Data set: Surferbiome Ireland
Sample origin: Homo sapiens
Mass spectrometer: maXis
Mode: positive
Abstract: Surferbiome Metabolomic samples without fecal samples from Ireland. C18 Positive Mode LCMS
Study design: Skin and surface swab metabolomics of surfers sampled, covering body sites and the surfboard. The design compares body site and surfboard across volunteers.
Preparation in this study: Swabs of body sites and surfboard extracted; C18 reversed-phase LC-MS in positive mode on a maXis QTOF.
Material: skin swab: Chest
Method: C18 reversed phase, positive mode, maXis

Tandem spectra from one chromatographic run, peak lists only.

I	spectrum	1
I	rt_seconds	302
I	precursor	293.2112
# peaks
* peak 109.1006 / 100
* peak 151.1098 / 93
* peak 99.0794 / 91
* peak 221.1862 / 81
* peak 239.1968 / 78
* peak 135.1144 / 77
* peak 293.2150 / 75
* peak 189.1594 / 63
* peak 123.1201 / 54
* peak 276.1566 / 54
* peak 125.0955 / 53
* peak 274.1780 / 52
* peak 248.2103 / 51
* peak 174.0620 / 50
//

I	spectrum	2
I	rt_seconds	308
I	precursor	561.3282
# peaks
* peak 213.1144 / 100
* peak 541.3017 / 84
* peak 559.3173 / 81
* peak 189.1133 / 75
* peak 401.2164 / 73
* peak 383.2050 / 70
* peak 225.1065 / 66
* peak 227.1300 / 66
* peak 525.3066 / 66
* peak 385.2225 / 64
* peak 561.3333 / 62
* peak 369.2277 / 56
* peak 125.0940 / 54
* peak 527.3167 / 54
//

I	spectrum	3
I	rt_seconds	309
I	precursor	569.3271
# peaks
* peak 569.3281 / 100
* peak 567.3137 / 19
* peak 381.2235 / 16
* peak 211.0916 / 15
* peak 245.1398 / 9
* peak 537.3597 / 8
* peak 125.0964 / 8
* peak 149.0955 / 8
* peak 566.3293 / 8
* peak 555.3257 / 8
* peak 173.1138 / 7
* peak 409.2201 / 7
* peak 227.1284 / 7
* peak 551.3353 / 7
//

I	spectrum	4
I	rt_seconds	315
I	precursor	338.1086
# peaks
* peak 338.1076 / 100
* peak 320.1818 / 22
* peak 133.0984 / 20
* peak 336.2129 / 15
* peak 217.1758 / 13
* peak 279.1587 / 12
* peak 303.2238 / 11
* peak 182.1150 / 11
* peak 322.1768 / 11
* peak 185.0291 / 10
* peak 223.1280 / 10
* peak 335.9360 / 10
* peak 201.1203 / 10
* peak 319.2035 / 10
//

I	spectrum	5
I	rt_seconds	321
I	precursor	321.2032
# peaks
* peak 259.1688 / 100
* peak 321.2040 / 83
* peak 319.3024 / 59
* peak 261.2248 / 53
* peak 263.0722 / 46
* peak 176.0925 / 38
* peak 252.1296 / 34
* peak 107.0848 / 34
* peak 124.0826 / 33
* peak 111.0792 / 32
* peak 301.1869 / 32
* peak 95.0517 / 31
* peak 141.1580 / 31
* peak 303.1635 / 31
//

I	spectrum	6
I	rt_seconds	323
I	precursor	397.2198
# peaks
* peak 397.2195 / 100
* peak 207.1384 / 20
* peak 395.2415 / 15
* peak 380.2792 / 13
* peak 381.2546 / 13
* peak 139.0733 / 12
* peak 99.0958 / 11
* peak 109.0645 / 11
* peak 173.1328 / 11
* peak 354.9953 / 11
* peak 361.2191 / 11
* peak 111.0812 / 11
* peak 395.2710 / 11
* peak 155.0844 / 10
//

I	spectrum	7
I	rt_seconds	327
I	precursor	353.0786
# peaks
* peak 353.0814 / 100
* peak 289.2437 / 25
* peak 337.2053 / 25
* peak 227.9368 / 25
* peak 351.2318 / 25
* peak 111.1126 / 23
* peak 205.0722 / 22
* peak 253.1406 / 21
* peak 212.1665 / 20
* peak 334.3132 / 20
* peak 157.0934 / 19
* peak 109.0998 / 19
* peak 272.2066 / 19
* peak 284.1580 / 19
//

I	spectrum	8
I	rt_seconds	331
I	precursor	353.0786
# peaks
* peak 353.0761 / 100
* peak 351.2106 / 37
* peak 337.2375 / 31
* peak 335.2155 / 23
* peak 205.1635 / 22
* peak 324.1247 / 21
* peak 335.2605 / 19
* peak 159.0455 / 19
* peak 182.1635 / 18
* peak 317.2439 / 18
* peak 254.1127 / 18
* peak 163.0437 / 17
* peak 318.0906 / 17
* peak 249.1276 / 17
//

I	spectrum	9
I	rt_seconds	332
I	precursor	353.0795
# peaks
* peak 353.0765 / 100
* peak 351.2167 / 62
* peak 160.0801 / 35
* peak 161.1180 / 32
* peak 123.0839 / 31
* peak 319.2349 / 31
* peak 351.1016 / 30
* peak 112.0935 / 29
* peak 224.2012 / 28
* peak 263.1628 / 26
* peak 135.1145 / 25
* peak 209.1211 / 25
* peak 209.1605 / 25
* peak 169.1020 / 25
//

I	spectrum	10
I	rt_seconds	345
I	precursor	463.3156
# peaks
* peak 443.3505 / 100
* peak 461.3623 / 91
* peak 463.3158 / 66
* peak 461.2322 / 56
* peak 139.0480 / 38
* peak 445.3346 / 38
* peak 373.2312 / 34
* peak 425.2942 / 33
* peak 461.3237 / 33
* peak 200.0282 / 33
* peak 82.0577 / 32
* peak 211.1479 / 32
* peak 120.0875 / 31
* peak 153.1276 / 29
//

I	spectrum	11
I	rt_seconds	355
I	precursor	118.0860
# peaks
* peak 118.0869 / 100
* peak 117.1024 / 20
* peak 118.0508 / 15
* peak 118.0357 / 15
* peak 117.8802 / 7
//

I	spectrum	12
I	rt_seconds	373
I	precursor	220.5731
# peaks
* peak 105.0332 / 100
* peak 209.0642 / 96
* peak 163.0757 / 44
* peak 197.0162 / 43
* peak 211.0245 / 31
* peak 126.9824 / 27
* peak 74.9131 / 26
* peak 179.0029 / 26
* peak 205.0125 / 25
* peak 212.0682 / 24
* peak 215.0275 / 24
* peak 203.1865 / 23
* peak 160.9947 / 23
* peak 104.9033 / 19
//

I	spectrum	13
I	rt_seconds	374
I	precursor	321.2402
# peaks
* peak 321.2402 / 100
* peak 175.1493 / 12
* peak 89.0561 / 8
* peak 289.1592 / 8
* peak 304.2338 / 8
* peak 171.1370 / 8
* peak 245.2320 / 8
* peak 264.2826 / 8
* peak 193.1608 / 7
* peak 263.2333 / 7
* peak 295.7301 / 7
* peak 151.1122 / 7
* peak 153.1078 / 7
* peak 139.1459 / 7
//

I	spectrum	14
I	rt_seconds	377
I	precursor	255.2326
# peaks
* peak 163.0747 / 100
* peak 219.2096 / 69
* peak 139.0757 / 53
* peak 81.0692 / 52
* peak 162.1363 / 52
* peak 89.0636 / 50
* peak 97.0653 / 48
* peak 236.1059 / 46
* peak 83.0829 / 45
* peak 117.0938 / 45
* peak 143.1132 / 45
* peak 163.0995 / 45
* peak 111.1178 / 44
* peak 203.1837 / 44
//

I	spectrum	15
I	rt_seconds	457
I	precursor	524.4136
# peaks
* peak 255.2327 / 100
* peak 524.4152 / 77
* peak 509.4022 / 27
* peak 133.0855 / 25
* peak 251.2357 / 24
* peak 256.2339 / 22
* peak 521.3257 / 17
* peak 109.1009 / 17
* peak 87.0417 / 17
* peak 510.4002 / 16
* peak 337.0977 / 15
* peak 481.3197 / 14
* peak 371.2485 / 12
* peak 103.0734 / 12
//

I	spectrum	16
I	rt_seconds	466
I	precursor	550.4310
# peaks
* peak 281.2477 / 100
* peak 550.4327 / 78
* peak 282.2501 / 25
* peak 283.2573 / 13
* peak 133.0858 / 13
* peak 533.4031 / 13
* peak 219.2101 / 12
* peak 537.4328 / 11
* peak 147.1003 / 8
* peak 121.1037 / 8
* peak 338.1063 / 7
* peak 135.1203 / 7
* peak 327.2045 / 7
* peak 547.4708 / 7
//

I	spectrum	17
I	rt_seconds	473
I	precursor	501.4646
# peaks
* peak 313.3282 / 100
* peak 227.1688 / 78
* peak 483.4515 / 71
* peak 245.1817 / 69
* peak 125.1175 / 33
* peak 189.1439 / 26
* peak 484.4514 / 25
* peak 243.1655 / 22
* peak 481.4361 / 21
* peak 314.3298 / 20
* peak 171.1313 / 18
* peak 246.1841 / 16
* peak 123.1027 / 14
* peak 169.1151 / 14
//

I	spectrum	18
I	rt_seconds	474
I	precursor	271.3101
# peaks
* peak 271.3095 / 100
* peak 89.0749 / 12
* peak 109.1191 / 12
* peak 95.1040 / 11
* peak 85.1162 / 11
* peak 101.0787 / 11
* peak 135.1417 / 10
* peak 81.0856 / 8
* peak 230.1817 / 7
* peak 163.1767 / 6
* peak 149.1554 / 6
* peak 84.1032 / 6
* peak 235.2858 / 6
* peak 185.1855 / 5
//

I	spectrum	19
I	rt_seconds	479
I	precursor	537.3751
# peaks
* peak 537.3754 / 100
* peak 535.3660 / 11
* peak 522.4046 / 7
* peak 109.0999 / 5
* peak 518.2976 / 5
* peak 173.0197 / 5
* peak 269.2451 / 5
* peak 308.2672 / 5
* peak 438.3109 / 5
* peak 456.1169 / 5
* peak 521.4025 / 5
* peak 523.4158 / 4
* peak 147.0999 / 4
* peak 379.2770 / 4
//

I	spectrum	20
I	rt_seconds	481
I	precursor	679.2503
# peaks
* peak 365.1372 / 100
* peak 337.1042 / 41
* peak 677.4620 / 35
* peak 366.1396 / 24
* peak 676.4631 / 10
* peak 337.1652 / 7
* peak 133.0868 / 7
* peak 175.1311 / 6
* peak 177.1110 / 6
* peak 409.2464 / 6
* peak 338.1118 / 5
* peak 565.4050 / 5
* peak 323.9172 / 5
* peak 675.6498 / 5
//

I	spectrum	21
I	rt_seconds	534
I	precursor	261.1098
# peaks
* peak 261.1106 / 100
* peak 183.0930 / 12
* peak 208.1411 / 12
* peak 101.0606 / 11
* peak 248.1434 / 10
* peak 127.1146 / 10
* peak 219.1550 / 9
* peak 137.1089 / 9
* peak 159.0706 / 9
* peak 195.2442 / 8
* peak 245.2212 / 8
* peak 109.0978 / 8
* peak 135.0798 / 8
* peak 161.0826 / 7
//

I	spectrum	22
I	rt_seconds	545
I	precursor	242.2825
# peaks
* peak 242.2845 / 100
* peak 225.1227 / 20
* peak 99.0423 / 20
* peak 227.1305 / 20
* peak 125.0278 / 17
* peak 156.1135 / 15
* peak 176.0688 / 15
* peak 183.0554 / 15
* peak 189.1129 / 14
* peak 152.1085 / 8
* peak 173.0042 / 8
* peak 82.0649 / 2
//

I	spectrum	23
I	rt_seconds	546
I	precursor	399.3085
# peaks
* peak 399.3086 / 100
* peak 397.2802 / 22
* peak 279.1678 / 17
* peak 261.1127 / 16
* peak 252.1300 / 14
* peak 124.9234 / 13
* peak 135.0799 / 13
* peak 365.2675 / 12
* peak 362.2762 / 11
* peak 367.2496 / 11
* peak 115.1233 / 10
* peak 192.1623 / 10
* peak 397.3503 / 10
* peak 188.9792 / 10
//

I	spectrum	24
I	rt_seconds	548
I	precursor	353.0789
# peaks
* peak 351.1786 / 100
* peak 351.2134 / 94
* peak 353.0746 / 64
* peak 351.2589 / 48
* peak 192.0630 / 27
* peak 133.0842 / 26
* peak 221.1578 / 26
* peak 336.2136 / 26
* peak 217.0795 / 25
* peak 334.2010 / 25
* peak 351.1155 / 24
* peak 303.2987 / 24
* peak 335.3054 / 24
* peak 177.0144 / 23
//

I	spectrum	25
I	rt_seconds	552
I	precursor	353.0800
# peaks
* peak 351.2149 / 100
* peak 216.9220 / 38
* peak 353.0839 / 34
* peak 334.2992 / 23
* peak 163.1280 / 22
* peak 234.0221 / 22
* peak 141.0900 / 21
* peak 196.1819 / 21
* peak 351.2511 / 21
* peak 151.0957 / 20
* peak 335.3148 / 20
* peak 257.1837 / 20
* peak 217.0830 / 19
* peak 309.9337 / 19
//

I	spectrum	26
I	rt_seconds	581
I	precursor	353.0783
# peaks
* peak 351.2189 / 100
* peak 353.0763 / 89
* peak 351.1751 / 32
* peak 324.1427 / 22
* peak 321.1328 / 22
* peak 190.0298 / 21
* peak 192.1071 / 21
* peak 318.2468 / 19
* peak 254.0557 / 19
* peak 163.1555 / 18
* peak 174.0044 / 18
* peak 333.1661 / 18
* peak 335.3066 / 18
* peak 351.1150 / 17
//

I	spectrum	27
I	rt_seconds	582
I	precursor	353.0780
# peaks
* peak 351.2065 / 100
* peak 334.2985 / 33
* peak 160.0823 / 30
* peak 226.9487 / 30
* peak 351.1472 / 27
* peak 152.9921 / 24
* peak 209.1169 / 24
* peak 135.0010 / 23
* peak 196.0891 / 23
* peak 172.0900 / 22
* peak 76.9134 / 21
* peak 217.0439 / 21
* peak 184.1216 / 20
* peak 205.0863 / 20
//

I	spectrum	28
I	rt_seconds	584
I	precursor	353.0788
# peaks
* peak 351.2107 / 100
* peak 353.0777 / 72
* peak 216.9196 / 34
* peak 151.1019 / 31
* peak 351.1799 / 31
* peak 172.0591 / 26
* peak 218.9228 / 23
* peak 217.0738 / 21
* peak 90.9783 / 21
* peak 173.1534 / 21
* peak 296.1616 / 20
* peak 334.3006 / 19
* peak 240.9877 / 19
* peak 98.8527 / 17
//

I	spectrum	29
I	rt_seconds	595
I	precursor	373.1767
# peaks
* peak 90.9819 / 100
* peak 371.3218 / 91
* peak 313.1753 / 88
* peak 314.2209 / 86
* peak 263.0888 / 82
* peak 371.2793 / 82
* peak 242.9234 / 73
* peak 233.0253 / 72
* peak 219.0612 / 70
* peak 149.0572 / 64
* peak 104.0075 / 59
* peak 124.0851 / 59
* peak 213.1091 / 59
* peak 243.9252 / 59
//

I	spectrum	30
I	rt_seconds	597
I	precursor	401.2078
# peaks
* peak 399.3069 / 100
* peak 345.1142 / 49
* peak 269.1981 / 46
* peak 303.1049 / 40
* peak 360.1891 / 39
* peak 308.1647 / 38
* peak 103.0447 / 36
* peak 156.0440 / 36
* peak 397.7341 / 36
* peak 266.9004 / 35
* peak 398.3964 / 35
* peak 240.1274 / 34
* peak 387.1884 / 33
* peak 299.1725 / 32
//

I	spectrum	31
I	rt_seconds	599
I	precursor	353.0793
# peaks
* peak 353.0791 / 100
* peak 351.2188 / 21
* peak 244.0740 / 18
* peak 124.0849 / 17
* peak 351.1523 / 17
* peak 176.9695 / 16
* peak 139.0500 / 15
* peak 172.1112 / 15
* peak 331.2106 / 15
* peak 101.1046 / 15
* peak 332.8796 / 14
* peak 172.0199 / 14
* peak 186.9379 / 14
* peak 108.9173 / 14
//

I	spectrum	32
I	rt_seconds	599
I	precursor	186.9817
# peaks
* peak 163.9646 / 100
* peak 116.9557 / 93
* peak 142.9907 / 50
* peak 134.9634 / 49
* peak 101.0626 / 39
* peak 181.9729 / 37
* peak 97.9901 / 33
* peak 165.9579 / 33
* peak 179.9874 / 32
* peak 133.9685 / 32
* peak 135.9741 / 31
* peak 159.0079 / 31
* peak 146.9579 / 30
* peak 162.9678 / 30
//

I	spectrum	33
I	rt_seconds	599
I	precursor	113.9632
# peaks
* peak 113.9643 / 100
* peak 88.1207 / 29
* peak 99.0049 / 5
//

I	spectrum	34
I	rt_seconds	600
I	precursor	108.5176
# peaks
* peak 87.0017 / 100
* peak 96.0071 / 81
* peak 90.9467 / 66
* peak 86.0060 / 55
* peak 99.0130 / 41
* peak 78.0054 / 39
* peak 97.9340 / 38
* peak 98.0127 / 28
* peak 103.9306 / 19
//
